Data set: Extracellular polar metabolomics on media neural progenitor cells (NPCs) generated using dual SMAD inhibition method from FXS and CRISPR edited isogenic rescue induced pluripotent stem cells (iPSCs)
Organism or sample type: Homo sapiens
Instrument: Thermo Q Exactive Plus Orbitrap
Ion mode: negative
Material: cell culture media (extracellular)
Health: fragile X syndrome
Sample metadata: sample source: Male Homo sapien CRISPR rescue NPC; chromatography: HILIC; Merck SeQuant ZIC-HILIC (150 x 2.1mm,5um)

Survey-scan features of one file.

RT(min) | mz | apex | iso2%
8.40 | 116.070 | 5.3e5 | -
8.40 | 238.072 | 2.3e5 | -
8.40 | 579.208 | 1.9e5 | -
8.40 | 445.154 | 1.0e5 | -
8.40 | 111.055 | 9.7e4 | -
8.40 | 220.028 | 9.3e4 | -
8.40 | 81.033 | 9.1e4 | -
8.40 | 477.146 | 6.2e4 | -
8.41 | 404.105 | 3.6e5 | -
8.41 | 496.179 | 2.7e5 | 6
8.41 | 259.013 | 1.2e5 | -
8.42 | 188.056 | 4.8e5 | -
8.42 | 397.005 | 2.4e5 | 10
8.42 | 378.994 | 1.3e5 | -
8.42 | 130.035 | 1.1e5 | -
8.42 | 187.097 | 9.7e4 | -
8.42 | 170.081 | 9.7e4 | -
8.42 | 134.041 | 8.2e4 | -
8.42 | 127.938 | 7.1e4 | -
8.45 | 177.077 | 2.6e5 | -
8.45 | 164.046 | 2.0e5 | -
8.45 | 89.013 | 1.6e5 | -
8.45 | 212.094 | 1.6e5 | -
8.45 | 147.055 | 1.2e5 | -
8.45 | 191.093 | 1.0e5 | -
8.45 | 185.045 | 9.2e4 | -
8.45 | 111.044 | 7.6e4 | -
8.45 | 534.205 | 6.3e4 | -
8.47 | 90.008 | 6.4e5 | -
8.47 | 299.097 | 4.9e5 | -
8.47 | 305.012 | 2.9e5 | -
8.47 | 131.975 | 2.7e5 | -
8.47 | 133.040 | 2.3e5 | -
8.47 | 108.038 | 1.8e5 | -
8.47 | 183.067 | 1.7e5 | -
8.47 | 168.066 | 1.5e5 | -
8.47 | 174.066 | 1.3e5 | -
8.47 | 155.035 | 1.2e5 | -
8.47 | 148.062 | 1.2e5 | -
8.47 | 193.061 | 1.0e5 | -
